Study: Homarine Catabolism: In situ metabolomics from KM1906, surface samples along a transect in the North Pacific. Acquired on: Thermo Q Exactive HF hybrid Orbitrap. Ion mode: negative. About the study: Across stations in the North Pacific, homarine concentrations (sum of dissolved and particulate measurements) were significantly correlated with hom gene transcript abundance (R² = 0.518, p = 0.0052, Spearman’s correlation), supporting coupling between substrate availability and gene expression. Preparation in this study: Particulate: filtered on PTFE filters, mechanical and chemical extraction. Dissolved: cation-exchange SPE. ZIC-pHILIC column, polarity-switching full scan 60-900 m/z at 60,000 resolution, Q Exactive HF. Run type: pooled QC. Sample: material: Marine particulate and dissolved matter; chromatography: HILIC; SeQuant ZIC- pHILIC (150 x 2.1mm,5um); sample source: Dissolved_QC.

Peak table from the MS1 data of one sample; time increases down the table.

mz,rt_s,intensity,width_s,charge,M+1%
184.938,530,4.9e4,7,-,-
244.906,530,3.8e4,6,-,-
274.926,530,3.6e4,7,-,-
146.097,531,5.0e4,29,-,-
195.939,532,9.4e4,71,-,-
188.093,532,7.7e4,25,-,-
298.914,532,6.6e4,37,-,-
93.017,532,6.2e4,19,-,-
473.284,532,5.9e4,9,-,-
124.051,532,5.9e4,10,-,-
316.880,532,5.3e4,7,-,-
216.922,533,1.4e5,42,-,-
146.024,533,7.5e4,7,-,-
156.954,534,2.0e5,44,-,-
311.902,534,1.3e5,42,-,-
312.900,534,8.6e4,31,-,-
113.060,534,6.7e4,27,-,-
294.889,534,5.3e4,7,-,-
114.934,534,4.3e4,21,-,-
99.019,535,8.7e4,17,-,-
164.035,535,5.9e4,28,-,-
222.927,535,5.9e4,26,-,-
249.971,535,5.6e4,7,-,-
112.998,535,5.6e4,8,-,-
122.035,535,4.9e4,12,-,-
176.929,535,1.2e5,54,-,-
354.867,535,9.5e4,43,-,-
72.992,535,5.9e4,8,-,-
93.020,535,4.2e4,7,-,-
105.935,535,3.7e4,9,-,-
332.885,537,1.0e5,36,-,-
186.078,537,5.6e4,8,-,-
152.002,537,5.5e4,9,-,-
221.155,537,5.2e4,40,-,-
272.884,538,6.7e4,20,-,-
250.037,538,6.1e4,20,-,-
161.045,538,5.0e4,20,-,-
150.937,538,7.4e4,29,-,-
132.056,539,2.6e5,7,-,-
167.997,539,1.8e5,18,-,-
165.981,539,1.3e5,19,-,-
118.040,539,9.6e4,11,-,-
358.881,539,7.5e4,23,-,-
206.163,539,6.2e4,47,-,-
117.018,539,5.8e4,24,-,-
145.051,540,3.1e5,8,-,-
188.939,540,2.6e5,45,-,-
235.954,540,2.4e5,36,-,-
101.060,540,2.4e5,342,-,-
134.035,540,1.6e5,5,-,-
157.050,540,1.3e5,22,-,-
114.019,540,7.7e4,9,-,-
272.019,540,6.0e4,9,-,-
123.901,540,5.6e4,9,-,-
99.044,540,5.5e4,37,-,-
170.996,541,8.5e4,35,-,-
138.066,542,7.8e4,8,-,-
312.012,542,7.4e4,10,-,-
136.936,542,5.9e4,9,-,-
256.915,543,7.8e4,71,-,-
227.296,543,7.8e4,5,-,-
239.140,543,5.5e4,17,-,-
169.098,543,4.7e4,7,-,-
228.932,544,2.6e5,68,-,-
90.970,544,2.5e5,17,-,-
156.943,544,2.3e5,38,-,-
122.967,544,1.9e5,47,-,-
293.892,544,8.3e4,23,-,-
134.972,545,2.8e5,96,-,-
65.013,545,2.6e5,9,-,-
92.024,545,2.6e5,6,-,-
68.013,545,2.3e5,12,-,-
102.055,545,1.7e5,164,-,-
82.029,545,1.7e5,10,-,-
136.051,545,1.5e5,15,-,-
86.024,545,1.4e5,7,-,-
111.019,545,1.2e5,21,-,-
212.017,545,1.1e5,41,-,-
195.906,545,7.9e4,20,-,-
97.040,545,7.3e4,8,-,-
74.024,545,7.1e4,6,-,-
137.035,545,7.0e4,11,-,-
122.071,545,5.4e4,12,-,-
146.965,545,4.2e4,8,-,-
135.944,546,2.5e5,129,-,-
155.946,546,2.4e5,41,-,-
168.050,546,6.6e4,51,-,-
129.055,546,6.6e4,31,-,-
159.968,546,6.1e4,10,-,-
222.915,547,1.3e5,39,-,-
121.099,547,9.4e4,16,-,-
200.945,547,7.2e4,22,-,-
113.023,547,3.6e4,9,-,-
171.066,548,2.5e5,17,-,-
82.040,548,2.2e5,7,-,-
148.051,548,1.8e5,7,-,-
120.056,548,1.7e5,11,-,-
163.062,548,1.7e5,10,-,-
105.045,548,1.7e5,16,-,-
322.887,548,1.2e5,23,-,-
